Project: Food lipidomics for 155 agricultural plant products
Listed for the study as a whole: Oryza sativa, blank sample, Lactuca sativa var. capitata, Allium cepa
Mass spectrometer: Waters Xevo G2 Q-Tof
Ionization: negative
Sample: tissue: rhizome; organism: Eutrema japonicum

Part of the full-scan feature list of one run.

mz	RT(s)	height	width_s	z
106.042	298	1.2e2	5	-
774.596	299	2.5e2	7	-
822.528	299	2.1e2	4	-
801.541	299	1.4e2	4	-
938.656	299	1.4e2	4	-
768.563	300	4.5e2	4	-
880.606	300	2.1e2	5	-
888.667	301	3.9e2	2	-
710.593	301	2.0e2	3	-
907.556	301	1.6e2	4	-
101.931	301	1.2e2	3	-
800.550	302	3.3e2	3	-
996.690	302	5.6e2	2	-
1016.655	302	5.6e2	5	-
988.628	302	4.6e2	1	-
828.578	302	4.2e2	4	-
694.449	302	3.7e2	5	-
954.526	302	3.4e2	4	-
781.580	302	3.0e2	4	-
1032.508	302	2.5e2	4	-
946.518	302	2.1e2	4	-
136.051	302	1.8e2	5	-
958.705	302	1.8e2	6	-
877.568	302	1.7e2	3	-
121.039	302	1.4e2	3	-
952.531	302	1.3e2	4	-
903.704	302	3.2e2	4	-
795.595	302	1.9e2	4	-
958.628	302	1.7e2	4	-
794.561	303	4.1e2	3	-
826.558	303	3.4e2	5	-
320.724	303	2.3e2	4	-
1036.520	303	1.8e2	4	-
956.531	303	1.4e2	4	-
829.587	304	3.7e2	3	-
833.610	304	3.6e2	3	-
938.703	304	2.9e2	4	-
802.562	304	2.3e2	5	-
940.701	304	4.1e2	5	-
137.029	304	1.3e2	2	-
828.562	305	4.2e2	4	-
1034.517	305	4.1e2	3	-
951.500	305	3.0e2	5	-
760.626	305	1.4e2	2	-
672.470	305	3.8e2	2	-
829.668	305	3.4e2	4	-
997.727	305	1.7e2	4	-
957.609	305	1.6e2	3	-
926.639	305	1.3e2	5	-
697.480	305	5.6e2	11	-
830.593	305	3.7e2	5	-
195.813	305	1.7e2	2	-
824.540	306	2.0e2	4	-
782.568	306	1.9e2	4	-
986.641	306	1.8e2	4	-
789.607	306	5.3e2	2	-
831.592	306	4.3e2	2	-
869.613	306	2.3e2	2	-
801.538	306	3.1e2	1	-
627.479	306	2.3e2	3	-
320.718	306	2.6e2	2	-
754.426	306	1.2e2	2	-
830.579	307	4.3e2	3	-
891.564	307	4.1e2	2	-
939.672	307	4.1e2	2	-
910.670	307	3.1e2	4	-
860.632	307	3.0e2	1	-
793.646	307	1.8e2	3	-
107.025	307	1.7e2	3	-
136.051	307	1.6e2	1	-
299.206	307	3.8e2	2	-
758.448	307	2.5e2	1	-
694.452	307	2.2e2	4	-
856.612	307	1.8e2	2	-
322.714	307	3.4e2	10	-
952.613	307	3.2e2	1	-
953.667	307	3.0e2	2	-
692.455	307	2.3e2	2	-
673.479	307	1.8e2	2	-
115.922	307	1.4e2	6	-
101.932	308	3.6e2	2	-
828.588	308	3.5e2	2	-
834.614	308	2.6e2	3	-
800.549	308	5.3e2	1	-
670.448	308	3.0e2	4	-
107.022	308	1.8e2	3	-
123.055	308	1.4e2	4	-
922.652	308	4.7e2	2	-
723.537	309	5.8e2	3	-
626.550	309	5.0e2	4	-
862.641	309	4.0e2	3	-
789.620	309	3.6e2	4	-
830.593	309	2.7e2	5	-
872.602	310	1.9e2	6	-
974.726	310	1.7e2	6	-
696.473	311	5.2e2	13	-
972.709	311	4.4e2	9	-
137.035	311	1.4e2	9	-
121.041	311	1.2e2	4	-
299.200	311	2.6e2	6	-
921.541	311	2.5e2	4	-
860.599	311	2.3e2	2	-
927.693	311	2.0e2	3	-
836.589	311	1.7e2	4	-
144.922	311	1.6e2	3	-
871.633	312	4.6e2	4	-
887.612	312	3.6e2	4	-
868.605	312	3.2e2	8	-
694.458	312	2.5e2	4	-
559.418	312	2.4e2	4	-
1484.233	312	2.3e2	3	-
897.562	312	1.7e2	2	-
320.721	312	5.3e2	4	-
828.561	312	2.5e2	5	-
743.610	313	5.8e2	6	-
973.711	313	3.1e2	6	-
928.504	313	2.4e2	6	-
930.507	313	2.2e2	9	-
826.559	314	3.6e2	5	-
927.516	314	3.1e2	8	-
667.439	314	1.2e2	10	-
795.600	315	5.4e2	2	-
975.563	315	4.7e2	4	-
1022.526	315	3.2e2	6	-
764.624	315	2.4e2	7	-
1004.566	316	5.1e2	3	-
762.638	316	3.7e2	6	-
929.505	316	3.1e2	5	-
951.540	316	4.7e2	4	-
941.642	316	4.5e2	5	-
928.695	316	4.2e2	5	-
1021.551	316	4.1e2	4	-
957.698	316	3.1e2	4	-
670.464	316	3.0e2	5	-
1020.536	316	2.7e2	5	-
800.532	316	1.3e2	5	-
960.603	317	3.3e2	4	-
926.702	317	2.4e2	6	-
979.532	317	2.3e2	6	-
1000.564	318	3.4e2	5	-
917.697	318	1.9e2	5	-
144.883	319	3.4e2	6	-
1029.678	319	3.3e2	7	-
922.544	319	2.6e2	3	-
968.530	319	1.7e2	9	-
829.584	319	1.8e2	2	-
696.479	320	4.5e2	2	-
123.052	320	2.9e2	3	-
826.557	320	2.2e2	3	-
694.458	320	4.8e2	3	-
101.934	320	3.2e2	5	-
924.699	320	1.3e2	2	-
1004.714	320	3.1e2	3	-
904.583	320	2.7e2	2	-
109.041	320	5.5e2	3	-
998.742	320	3.0e2	3	-
144.880	320	2.5e2	2	-
1005.690	320	1.9e2	5	-
134.034	320	1.5e2	2	-
672.467	321	4.7e2	3	-
916.710	321	3.1e2	2	-
697.471	321	4.9e2	2	-
788.635	321	3.5e2	1	-
698.485	321	3.2e2	1	-
159.977	321	2.0e2	5	-
167.872	321	1.4e2	2	-
998.685	321	3.2e2	3	-
915.684	321	2.7e2	3	-
884.689	322	4.5e2	2	1
828.585	322	2.8e2	3	-
148.048	322	2.2e2	1	-
801.555	322	2.0e2	1	-
106.041	322	1.5e2	3	-
322.714	322	5.0e2	2	-
826.569	322	3.6e2	3	-
197.809	322	2.6e2	5	-
1004.699	322	2.3e2	2	-
868.633	322	1.6e2	1	-
802.641	322	4.8e2	2	-
806.662	322	4.6e2	4	-
939.687	322	4.3e2	6	-
901.680	322	2.9e2	2	1
873.641	322	2.7e2	2	-
699.502	322	2.2e2	3	-
195.812	323	3.2e2	7	-
1003.706	323	3.5e2	2	-
697.475	323	5.1e2	2	-
941.708	323	2.6e2	2	-
320.715	323	2.2e2	3	-
905.581	323	2.1e2	2	-
870.619	323	1.6e2	5	-
754.450	323	1.5e2	2	-
696.471	323	5.4e2	6	-
900.611	323	3.2e2	2	-
670.461	324	4.9e2	8	-
694.458	324	3.7e2	3	-
884.707	324	3.6e2	2	-
134.897	324	2.3e2	2	-
692.447	324	2.1e2	2	-
901.651	324	2.0e2	3	-
136.050	324	1.6e2	3	-
874.660	324	3.5e2	5	-
134.035	324	1.3e2	2	-
898.706	324	3.9e2	4	1
130.039	324	1.6e2	3	-
691.434	324	5.8e2	6	-
882.625	324	2.4e2	4	-
1012.671	324	2.2e2	2	-
868.625	324	2.2e2	2	-
116.929	324	2.0e2	1	-
734.454	324	1.9e2	4	-
697.488	325	5.2e2	4	-
914.631	325	3.2e2	2	-
698.480	325	2.8e2	2	1
826.564	325	4.6e2	2	-
940.722	325	3.8e2	2	-
862.661	325	3.1e2	2	-
121.035	325	2.0e2	3	-
941.703	325	1.9e2	2	-
853.624	326	5.5e2	3	1
144.882	326	5.6e2	1	-
889.679	326	3.6e2	2	-
219.850	326	3.3e2	2	-
698.489	326	3.0e2	4	-
924.665	326	2.1e2	2	-
872.666	326	3.0e2	1	-
916.589	326	2.3e2	2	-
986.662	326	2.2e2	2	-
107.024	326	1.6e2	2	-
902.629	326	1.2e2	2	-
671.474	326	5.6e2	2	1
827.592	326	5.0e2	2	-
221.841	326	2.5e2	4	-
219.845	326	2.3e2	3	-
756.455	326	2.0e2	2	-
777.622	327	3.0e2	1	-
159.975	327	2.9e2	2	-
747.635	327	2.8e2	2	-
101.935	327	1.3e2	3	-
320.710	327	4.5e2	2	-
760.585	327	2.8e2	2	-
122.034	327	1.3e2	3	-
121.040	327	3.0e2	2	-
136.894	327	1.4e2	4	-
746.649	327	3.6e2	3	-
870.627	327	2.0e2	3	-
818.666	327	1.9e2	3	-
663.617	328	3.0e2	2	-
697.482	328	4.2e2	2	-
937.528	328	3.0e2	2	-
939.679	328	2.0e2	2	-
802.640	328	2.9e2	2	-
890.683	328	1.6e2	3	-
821.612	328	3.9e2	2	-
693.632	328	3.9e2	2	-
123.058	328	2.0e2	3	-
809.625	329	2.4e2	2	-
107.027	329	1.9e2	2	-
1001.750	329	4.2e2	5	-
320.723	329	3.9e2	2	-
299.200	329	3.8e2	3	-
800.548	329	2.7e2	3	-
760.586	329	2.3e2	2	-
795.594	329	5.2e2	4	-
882.627	329	5.2e2	2	-
299.204	329	3.6e2	3	-
142.880	329	2.2e2	3	-
896.678	329	2.0e2	2	-
137.011	329	1.5e2	3	-
696.477	329	3.0e2	2	-
812.613	329	1.8e2	1	-
896.550	329	1.3e2	3	-
221.839	329	1.3e2	2	-
853.624	330	2.9e2	2	-
996.721	330	2.0e2	1	-
1001.735	330	4.6e2	3	-
945.707	330	4.0e2	2	-
955.650	330	3.9e2	2	-
809.602	330	3.8e2	2	-
974.715	330	3.4e2	2	-
144.877	330	2.7e2	3	-
940.713	330	2.2e2	2	-
905.711	330	1.8e2	4	-
859.603	330	4.9e2	2	-
817.658	330	4.5e2	2	-
904.611	330	2.7e2	2	-
928.723	331	3.5e2	1	-
996.567	331	1.9e2	3	-
219.837	331	1.6e2	2	-
922.576	331	1.6e2	2	-
134.896	331	3.8e2	2	-
882.611	331	3.6e2	1	-
869.649	331	3.4e2	3	-
694.456	331	2.8e2	4	-
987.687	331	1.5e2	2	-
912.614	331	1.5e2	2	-
107.022	331	1.3e2	2	-
995.588	331	4.9e2	2	-
918.694	331	4.2e2	1	-
1036.523	331	3.5e2	2	-
884.622	331	3.5e2	3	-
971.682	331	2.7e2	4	-
134.038	331	2.0e2	2	-
870.626	331	1.6e2	2	-
975.608	331	1.6e2	2	-
158.890	331	1.5e2	3	-
811.611	332	3.6e2	4	-
857.612	332	3.3e2	3	-
827.561	332	2.0e2	3	-
101.935	332	1.8e2	2	-
921.701	332	4.2e2	2	-
788.657	332	2.6e2	3	-
199.807	332	2.1e2	2	-
828.585	332	1.9e2	1	-
800.549	332	3.6e2	2	-
970.687	332	3.1e2	2	-
800.640	332	2.3e2	2	-
923.596	332	1.8e2	2	-
928.715	332	3.9e2	2	-
111.008	332	2.4e2	2	-
954.652	333	4.1e2	2	-
123.054	333	3.1e2	2	-
996.580	333	2.4e2	3	-
922.591	333	3.3e2	3	-
320.721	333	2.1e2	3	-
109.040	333	5.6e2	5	-
924.563	333	3.3e2	2	-
134.035	333	2.4e2	1	-
1002.761	333	2.2e2	2	-
322.709	333	1.7e2	2	-
144.922	333	1.6e2	3	-
121.037	333	1.3e2	2	-
1000.756	334	4.0e2	2	-
1011.550	334	1.7e2	2	-
120.054	334	1.6e2	2	-
838.609	334	5.3e2	2	-
921.688	334	3.1e2	1	-
698.490	334	3.1e2	2	-
795.588	334	4.2e2	3	-
699.506	334	3.2e2	1	-
925.570	334	2.6e2	1	-
904.702	334	2.5e2	3	-
970.698	334	1.9e2	2	-
946.694	334	1.6e2	1	-
954.666	335	3.6e2	2	-
136.048	335	1.6e2	3	-
995.580	335	1.6e2	3	-
889.666	335	2.6e2	2	-
801.643	335	4.6e2	1	-
800.658	335	3.8e2	2	-
916.699	335	2.1e2	3	-
868.623	335	4.9e2	3	-
953.712	335	3.8e2	4	-
923.599	335	2.8e2	1	-
909.598	335	2.7e2	2	-
862.640	335	2.3e2	3	-
796.578	335	1.7e2	2	-
870.631	335	1.6e2	2	-
926.566	335	1.3e2	2	-
818.671	336	3.5e2	4	-
694.457	336	2.9e2	2	-
887.619	336	1.4e2	3	-
810.586	336	4.0e2	2	-
793.407	336	1.8e2	3	-
828.576	336	4.2e2	3	-
672.470	336	2.8e2	4	-
219.842	336	2.6e2	4	-
873.687	337	2.8e2	2	-
694.445	337	2.8e2	4	-
944.604	337	1.2e2	2	-
950.728	337	1.6e2	2	-
169.875	337	1.4e2	3	-
926.689	337	1.2e2	2	-
904.689	338	1.9e2	2	-
812.630	338	3.4e2	2	-
862.668	338	2.3e2	2	-
654.581	338	5.1e2	2	-
710.636	338	4.5e2	2	1
887.701	338	4.2e2	4	-
322.719	338	3.0e2	1	-
196.050	338	2.0e2	3	-
1001.748	338	1.5e2	1	-
951.740	338	1.4e2	2	-
873.622	339	4.7e2	3	-
727.620	339	4.3e2	1	1
130.042	339	1.3e2	3	-
299.202	339	3.9e2	1	-
904.699	339	3.4e2	2	-
710.621	339	2.9e2	5	-
895.676	339	1.6e2	3	-
888.717	339	2.7e2	2	-
900.666	339	1.9e2	2	-
142.879	340	3.9e2	2	-
693.455	340	3.7e2	4	-
101.933	340	3.0e2	5	-
800.545	341	3.6e2	2	-
874.622	341	3.4e2	3	-
696.468	341	5.8e2	8	-
828.578	341	2.5e2	3	-
764.655	341	1.8e2	2	-
